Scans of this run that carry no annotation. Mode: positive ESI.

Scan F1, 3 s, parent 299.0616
73.0474 (22), 89.8710 (14), 91.0581 (22), 103.0672 (14), 177.8779 (15), 220.2304 (70), 227.0403 (16), 231.7551 (16), 268.9989 (18), 283.0270 (18), 285.0280 (89), 299.0614 (100)

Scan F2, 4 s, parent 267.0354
73.0474 (100), 83.8921 (9), 91.0579 (99), 123.1565 (9), 222.8543 (12), 222.8760 (17), 227.0215 (17), 229.0023 (35), 252.9843 (29), 265.0189 (19), 267.0331 (18)

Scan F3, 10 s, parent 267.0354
58.0752 (9), 73.0474 (82), 91.0578 (100), 199.0481 (10), 223.0928 (20), 227.0229 (12), 229.0009 (20), 252.9826 (26), 265.0190 (21), 267.0327 (21)

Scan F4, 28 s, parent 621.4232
63.0034 (5), 74.0971 (100), 86.9592 (5), 119.0748 (5), 119.9933 (5), 147.1856 (13), 183.1628 (58), 185.1595 (9), 233.1779 (5), 311.9751 (5)

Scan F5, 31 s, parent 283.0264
186.0614 (6), 187.0626 (8), 190.9889 (12), 191.9901 (4), 200.9730 (9), 218.9836 (100), 219.9847 (21), 232.0153 (16), 241.9993 (2), 259.9650 (4), 260.0099 (14), 268.9777 (4)

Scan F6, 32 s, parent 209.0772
140.0558 (7), 158.0663 (49), 162.9938 (20), 168.0505 (6), 176.0768 (32), 180.9600 (4), 186.0107 (3), 186.0612 (100), 204.0717 (24), 209.0777 (2)

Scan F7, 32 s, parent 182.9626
86.9933 (3), 98.9782 (7), 105.0038 (2), 113.9640 (4), 116.9886 (19), 126.9728 (3), 134.9990 (54), 144.9833 (13), 153.0096 (33), 160.0822 (3), 162.9939 (100), 172.9782 (10)

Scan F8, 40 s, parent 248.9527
68.9827 (5), 80.9485 (15), 82.9453 (6), 86.9932 (6), 96.9222 (23), 100.0247 (6), 110.0091 (10), 128.0195 (52), 130.0167 (30), 146.0300 (13), 148.0269 (6), 184.9093 (5), 202.9206 (100), 211.9532 (11), 220.9312 (73), 225.9367 (43), 238.9416 (7), 243.9475 (23)

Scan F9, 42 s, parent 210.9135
80.9484 (22), 82.9405 (13), 82.9455 (100), 84.9601 (16), 86.9931 (20), 100.0247 (13), 128.0195 (63), 146.0301 (27), 150.9501 (12), 160.0635 (33), 178.0744 (31), 182.9574 (41), 188.0585 (95), 206.0687 (17)

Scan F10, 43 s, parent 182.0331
58.9541 (11), 99.9803 (22), 102.0222 (3), 117.9907 (85), 136.0011 (100), 141.0064 (5), 159.0171 (11)

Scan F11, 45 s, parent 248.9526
80.9484 (24), 82.9455 (7), 96.9223 (32), 100.0246 (4), 110.0092 (7), 112.0067 (5), 128.0193 (51), 130.0166 (26), 146.0299 (17), 148.0277 (7), 184.9103 (5), 202.9206 (100), 211.9527 (13), 220.2695 (10), 220.9313 (70), 225.9366 (42), 238.9414 (9), 243.9483 (22)

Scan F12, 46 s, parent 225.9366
68.9825 (8), 88.9909 (8), 100.0246 (10), 110.0085 (12), 117.9903 (16), 128.0195 (56), 130.0168 (30), 136.0005 (18), 146.0292 (20), 148.0269 (11), 161.9402 (9), 179.9501 (18), 202.9207 (100), 208.1331 (12), 211.9524 (11), 220.9314 (77), 220.9788 (9), 225.9364 (29)

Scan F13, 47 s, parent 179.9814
82.0144 (35), 100.0248 (100), 118.0352 (51), 156.9659 (3), 174.9756 (6), 179.9811 (33)

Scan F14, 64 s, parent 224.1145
110.0965 (5), 128.0194 (11), 146.0296 (4), 152.0703 (3), 155.9748 (14), 156.9820 (5), 162.0910 (4), 177.9568 (10), 178.0862 (5), 200.9234 (15), 200.9722 (8), 206.0802 (8), 206.1178 (5), 209.0907 (77), 218.9342 (9), 218.9830 (6), 221.8547 (4), 224.1109 (100)

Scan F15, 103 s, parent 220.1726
51.0138 (2), 85.0660 (2), 93.0708 (3), 127.0760 (2), 160.1111 (2), 174.0912 (4), 174.1278 (4), 176.0712 (3), 178.0856 (3), 202.0870 (4), 202.1227 (4), 202.1589 (2), 203.1258 (3), 220.1700 (100)

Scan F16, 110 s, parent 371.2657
74.0971 (18), 79.0546 (6), 91.0572 (7), 96.0813 (36), 100.0763 (16), 111.0446 (12), 114.0917 (100), 127.0870 (12), 128.0708 (28), 131.1182 (14), 145.0974 (7), 209.1648 (14), 227.1754 (97), 241.1550 (9), 244.2022 (37), 258.1808 (9), 354.2388 (10), 371.2637 (72)

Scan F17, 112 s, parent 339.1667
137.0712 (8), 153.0658 (10), 154.0978 (10), 164.0827 (4), 197.0564 (5), 209.0560 (19), 226.0823 (98), 236.0663 (4), 249.1711 (7), 250.1553 (6), 267.1815 (15), 275.0968 (4), 277.1662 (17), 293.1113 (5), 293.1572 (7), 321.1060 (7), 321.1523 (15), 339.1641 (100)

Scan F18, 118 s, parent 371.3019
74.0970 (17), 96.0813 (29), 100.0763 (7), 114.0917 (57), 128.1072 (73), 145.1337 (37), 189.0915 (6), 195.1497 (11), 201.0907 (5), 209.1650 (9), 221.8310 (8), 227.1752 (19), 240.1712 (17), 241.1916 (32), 258.2179 (39), 353.2912 (10), 354.2780 (12), 371.3057 (100)

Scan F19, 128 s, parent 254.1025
69.0704 (21), 85.0287 (27), 96.0812 (73), 114.0918 (100), 142.1228 (21), 154.0495 (15), 166.0860 (42), 168.0662 (18), 176.0705 (28), 178.0504 (45), 180.1380 (26), 190.0862 (17), 194.0807 (32), 208.0972 (35), 222.0758 (25), 226.1078 (66), 227.1755 (23), 236.0909 (65)

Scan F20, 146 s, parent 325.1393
74.0970 (47), 124.0759 (34), 135.0805 (28), 163.0756 (29), 173.0956 (35), 187.0751 (33), 189.0910 (31), 191.1064 (29), 205.0861 (30), 233.0816 (28), 251.1388 (29), 261.1188 (33), 262.1084 (44), 279.1338 (35), 280.1174 (29), 307.0859 (29), 307.1263 (57), 325.1380 (100)

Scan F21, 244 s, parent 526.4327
55.0549 (2), 83.0861 (4), 100.1125 (44), 111.0444 (3), 128.0708 (4), 139.0866 (5), 140.0705 (2), 182.1540 (11), 209.1648 (37), 210.1488 (36), 226.1915 (12), 227.1757 (3), 228.1593 (3), 326.2798 (8), 336.2279 (11), 435.3329 (35), 453.3433 (100)

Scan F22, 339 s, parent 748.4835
74.0970 (7), 553.5651 (7), 620.4337 (11), 748.4849 (100)

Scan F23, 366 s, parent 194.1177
55.0550 (15), 56.0502 (8), 57.0707 (4), 67.0548 (4), 69.0705 (6), 79.0548 (10), 82.0658 (14), 93.0285 (26), 96.0811 (5), 97.0654 (8), 98.0606 (22), 102.0919 (11), 110.0605 (35), 124.1124 (8), 134.0964 (7), 152.1071 (100), 166.1226 (4), 176.1073 (16)

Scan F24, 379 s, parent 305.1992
55.0549 (3), 57.0706 (4), 91.0314 (19), 108.0579 (13), 114.0917 (100), 157.1016 (3), 159.1172 (3), 171.1172 (4), 185.0971 (3), 191.1066 (4), 199.1115 (4), 203.1313 (5), 204.1152 (61), 217.1233 (3), 221.1416 (31), 245.1540 (3), 259.1333 (3), 259.1692 (3)

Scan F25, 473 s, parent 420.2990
57.0706 (10), 71.0862 (3), 74.0971 (100), 134.8418 (2), 170.1533 (16), 198.1488 (71), 198.1696 (3), 303.3293 (2)

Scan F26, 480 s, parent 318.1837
57.0705 (3), 74.0969 (2), 85.0652 (2), 114.0917 (100), 115.0952 (52), 120.0391 (19), 121.0426 (9), 216.0958 (2), 217.1000 (7), 218.0276 (8)

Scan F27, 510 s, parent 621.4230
57.0706 (3), 74.0971 (100), 147.1853 (9), 183.1622 (42), 185.1590 (13), 228.9321 (4), 257.3147 (4), 303.3329 (4), 487.0354 (3), 496.2851 (3), 503.1525 (3), 567.8727 (3), 621.4220 (7)

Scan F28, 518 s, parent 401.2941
57.0707 (6), 74.0971 (100), 75.1006 (3), 119.0857 (4), 147.1863 (4), 183.1628 (13), 288.2412 (4), 303.3446 (3), 323.8135 (3)

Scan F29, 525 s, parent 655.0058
74.0972 (13), 98.9846 (100), 174.9921 (20), 176.9876 (3), 250.9997 (3), 280.0863 (3), 303.3190 (3), 399.3289 (3), 405.3635 (3), 484.3823 (3), 562.5372 (3)

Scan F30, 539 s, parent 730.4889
58.9868 (4), 74.0970 (100), 114.0919 (4), 147.1857 (12), 183.1622 (79), 185.1595 (15), 238.7609 (4), 363.1884 (5), 453.5016 (4), 515.5928 (3)

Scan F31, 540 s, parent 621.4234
74.0970 (100), 117.0549 (4), 127.1205 (3), 147.1855 (7), 183.1626 (38), 185.1590 (8), 192.9198 (3), 217.8006 (24), 250.8631 (3), 303.3210 (4), 372.1909 (4), 535.7490 (3)

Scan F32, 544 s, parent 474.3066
57.0706 (12), 74.0971 (100), 147.0281 (2), 197.1760 (3)

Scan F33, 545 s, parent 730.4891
74.0971 (100), 96.0770 (4), 127.0743 (3), 147.1853 (15), 183.1625 (84), 185.1591 (16), 219.1352 (3), 265.7806 (4), 292.2267 (8), 303.3322 (5), 491.2425 (3)

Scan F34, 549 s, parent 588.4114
57.0707 (13), 74.0971 (100), 165.1446 (5), 192.8508 (6), 221.8862 (13), 253.2646 (5), 487.5248 (6)

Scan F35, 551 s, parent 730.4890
57.0706 (3), 74.0970 (100), 147.1852 (11), 183.1624 (59), 185.1585 (12), 226.7683 (3), 228.0823 (3)

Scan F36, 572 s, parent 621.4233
74.0970 (100), 80.0074 (3), 94.8626 (3), 108.0409 (3), 147.1857 (7), 176.1734 (2), 182.8720 (3), 183.1624 (41), 185.1593 (12), 220.0479 (7), 255.1707 (3), 303.3397 (3), 495.7510 (3)

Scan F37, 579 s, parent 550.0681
57.0706 (11), 74.0971 (100), 88.9973 (5), 107.1420 (5), 124.8445 (5), 150.9695 (6), 222.7499 (16)

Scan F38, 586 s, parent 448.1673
57.0707 (14), 74.0971 (100), 205.7872 (4), 218.0497 (14), 218.0764 (14), 303.3159 (6), 303.3512 (5)

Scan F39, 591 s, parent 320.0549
69.0705 (7), 74.9449 (5), 200.1531 (6), 221.1287 (6), 222.1062 (13), 244.0125 (4), 276.2592 (5), 303.3400 (4), 305.0313 (4), 315.2012 (16), 320.0548 (100)

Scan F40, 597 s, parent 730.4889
74.0971 (100), 147.1858 (13), 149.0953 (3), 183.1625 (78), 185.1590 (15), 292.2279 (4), 366.8909 (3), 403.2925 (5), 501.2332 (3)

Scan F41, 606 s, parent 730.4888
57.0706 (4), 74.0971 (100), 147.1857 (11), 183.1623 (75), 185.1595 (14), 221.7774 (7), 292.2302 (3), 294.2255 (3), 359.9723 (2), 403.2910 (3), 507.9539 (3)

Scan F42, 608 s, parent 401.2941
57.0704 (4), 74.0971 (100), 80.9484 (6), 95.0856 (3), 99.1157 (3), 147.1852 (3), 183.1622 (12), 242.7876 (3), 285.1503 (3), 319.3359 (3), 333.8726 (3), 343.1313 (20), 383.8095 (3)

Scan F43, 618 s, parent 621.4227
74.0970 (100), 75.1003 (2), 96.0802 (2), 114.0912 (2), 114.9359 (2), 147.1852 (10), 183.1623 (49), 185.1591 (14), 208.1314 (3), 303.3442 (2), 351.2573 (2), 403.9988 (2), 529.9522 (2)

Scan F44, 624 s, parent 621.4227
57.0707 (3), 74.0970 (100), 147.1854 (8), 160.9586 (2), 183.1622 (53), 185.1592 (10), 258.9061 (2), 303.3222 (4), 359.0499 (2)

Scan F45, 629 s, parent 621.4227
74.0971 (100), 147.1858 (9), 183.1623 (44), 185.1592 (11), 303.3257 (4)

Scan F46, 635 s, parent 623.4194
57.0707 (2), 74.0970 (100), 75.1003 (2), 147.1853 (10), 154.1234 (2), 183.1622 (39), 185.1592 (26)

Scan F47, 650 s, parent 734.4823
74.0971 (100), 75.1005 (3), 147.1855 (14), 183.1623 (51), 184.1653 (4), 185.1593 (49), 220.2793 (6), 294.2245 (5)

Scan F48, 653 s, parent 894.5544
74.0971 (93), 147.1857 (20), 165.8350 (5), 183.1623 (100), 185.1590 (27), 292.2283 (8), 294.2242 (7), 401.2940 (14), 403.2917 (20), 457.2020 (5), 538.9548 (4), 546.4901 (5)

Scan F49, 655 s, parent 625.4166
57.0706 (2), 74.0971 (100), 75.1004 (3), 114.0919 (3), 147.1858 (8), 183.1621 (31), 184.1652 (3), 185.1595 (42), 217.1907 (22), 303.3161 (4), 381.8815 (2), 454.0499 (3), 512.2828 (3), 614.6631 (3)

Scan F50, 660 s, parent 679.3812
57.0706 (4), 74.0971 (87), 75.1004 (4), 96.0789 (9), 132.0553 (100), 134.0521 (15), 147.1853 (4), 183.1627 (19), 185.1595 (9), 205.1446 (18), 218.0112 (21), 241.1201 (14), 243.1186 (5), 292.0002 (4), 303.3348 (5), 350.1866 (6), 352.1839 (7), 530.6059 (4)

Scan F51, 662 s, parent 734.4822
74.0971 (100), 147.1861 (12), 166.1224 (6), 170.1532 (2), 183.1626 (45), 184.1661 (3), 185.1594 (44), 198.1484 (5), 217.7802 (5), 217.8071 (9), 293.1849 (3), 303.3224 (3), 380.2896 (5), 403.2904 (3)

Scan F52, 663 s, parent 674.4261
57.0707 (3), 74.0971 (100), 147.1861 (11), 174.9146 (4), 183.1627 (55), 185.1591 (12), 202.1287 (4), 282.8063 (4), 303.3134 (5), 303.3480 (7)

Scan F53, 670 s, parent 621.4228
74.0971 (100), 147.1856 (10), 183.1624 (41), 185.1593 (12), 217.2768 (6)

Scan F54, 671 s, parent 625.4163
74.0971 (100), 114.0914 (5), 147.1602 (3), 147.1858 (7), 183.1626 (25), 185.1589 (32), 218.0239 (26), 303.3368 (4), 448.1601 (4), 623.6947 (4)

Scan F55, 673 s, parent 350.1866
52.0539 (4), 62.0277 (4), 62.9513 (4), 74.0971 (100), 80.9485 (20), 96.0786 (16), 132.0553 (69), 303.3342 (7)

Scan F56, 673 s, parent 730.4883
57.0706 (3), 74.0970 (100), 147.1855 (12), 183.1624 (100), 185.1592 (17), 268.0269 (2), 292.2267 (4), 294.2249 (3), 303.3131 (2), 303.3479 (3), 401.2944 (2), 403.2905 (2), 583.3814 (2)

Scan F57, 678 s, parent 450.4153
57.0706 (11), 71.0862 (3), 74.0971 (100), 80.9486 (6), 122.9748 (3), 217.8572 (10), 217.8836 (10), 253.2045 (3), 303.3414 (5), 342.9745 (3), 441.0197 (3)

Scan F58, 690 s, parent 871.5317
220.8906 (12), 647.6509 (3), 707.5144 (7), 707.6429 (100), 709.6617 (15)

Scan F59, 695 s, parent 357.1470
73.0473 (10), 82.9457 (4), 91.0580 (23), 93.0552 (5), 118.9775 (4), 165.2081 (4), 181.1489 (4), 265.8912 (4), 287.0067 (15), 297.2000 (5), 303.3312 (8), 315.8093 (4), 357.1472 (100)

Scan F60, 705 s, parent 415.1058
62.0558 (6), 80.9482 (29), 82.9271 (6), 82.9454 (15), 90.9771 (9), 188.0050 (6), 288.9990 (5), 303.3376 (10), 344.9692 (6), 357.1467 (100)

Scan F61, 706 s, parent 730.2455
74.0969 (12), 217.8796 (27), 217.9069 (15), 237.0795 (100), 303.3132 (7)

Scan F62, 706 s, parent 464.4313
53.0175 (7), 57.0705 (11), 57.9917 (6), 58.9656 (6), 74.0972 (100), 216.8054 (8), 217.2223 (49), 217.2481 (14), 297.7530 (7), 303.3225 (14)

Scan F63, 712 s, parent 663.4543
55.0284 (4), 57.0706 (23), 74.0968 (4), 80.9483 (3), 90.9769 (3), 129.9871 (5), 147.1174 (3), 218.9347 (13), 251.0469 (5), 327.0786 (39), 383.1407 (56), 439.2035 (62), 495.1838 (4), 495.2663 (100), 551.3278 (33), 607.3879 (9), 663.4624 (5)

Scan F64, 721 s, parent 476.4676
57.0707 (12), 74.0971 (100), 90.9772 (5), 276.1456 (3), 303.3357 (6), 379.6791 (3), 395.2672 (4), 456.3939 (3), 469.9609 (3)

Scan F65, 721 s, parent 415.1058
74.0969 (5), 80.9482 (24), 82.9452 (21), 84.1027 (6), 125.1467 (5), 357.1471 (100), 377.4462 (6)

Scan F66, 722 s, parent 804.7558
56.0503 (2), 74.0973 (9), 109.1013 (4), 111.1171 (2), 154.1227 (43), 186.1489 (100), 218.1150 (11), 303.3370 (2), 418.3669 (4), 450.3941 (5)

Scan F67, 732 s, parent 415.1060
80.9484 (35), 82.9454 (12), 90.9771 (6), 176.9695 (4), 191.7766 (3), 357.1475 (100), 398.1734 (5)

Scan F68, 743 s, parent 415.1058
67.9516 (3), 80.9484 (25), 82.0620 (3), 82.9454 (10), 357.1469 (100), 398.1714 (4)

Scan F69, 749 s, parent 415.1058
80.9483 (29), 82.9453 (11), 90.9770 (5), 116.9039 (3), 169.1357 (4), 216.9750 (20), 217.0017 (14), 303.3210 (7), 357.1468 (100)

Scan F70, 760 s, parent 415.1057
55.9704 (3), 72.8879 (3), 73.0474 (4), 80.9484 (29), 82.9453 (12), 90.9772 (7), 91.0576 (14), 291.0360 (4), 303.3247 (9), 344.9755 (7), 357.1472 (100)

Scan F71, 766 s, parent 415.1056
80.9485 (22), 82.9453 (12), 90.9766 (7), 112.9005 (4), 357.0691 (5), 357.1471 (100), 395.3534 (4)

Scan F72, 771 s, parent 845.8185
74.0967 (3), 152.1793 (2), 210.1627 (4), 210.1853 (100), 227.2119 (26), 230.0411 (2), 314.9512 (2), 328.1892 (2), 363.2753 (2), 474.4282 (6), 491.4547 (11)

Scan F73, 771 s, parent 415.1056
80.9484 (31), 82.9452 (17), 90.9766 (9), 112.9653 (5), 228.8691 (5), 303.3470 (6), 357.1470 (100)

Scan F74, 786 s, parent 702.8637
66.0762 (4), 80.9480 (7), 90.9771 (79), 129.9868 (5), 158.9642 (57), 226.9513 (100), 294.9383 (5), 362.9223 (6), 371.1607 (6)

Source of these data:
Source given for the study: environmental samples
Acquired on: Q Exactive
Run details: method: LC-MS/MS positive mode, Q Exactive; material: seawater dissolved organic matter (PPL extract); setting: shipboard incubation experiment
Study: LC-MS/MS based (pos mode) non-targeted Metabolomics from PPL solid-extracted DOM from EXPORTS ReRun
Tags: dom, EXPORTS, Marine Metabolomics
Accession: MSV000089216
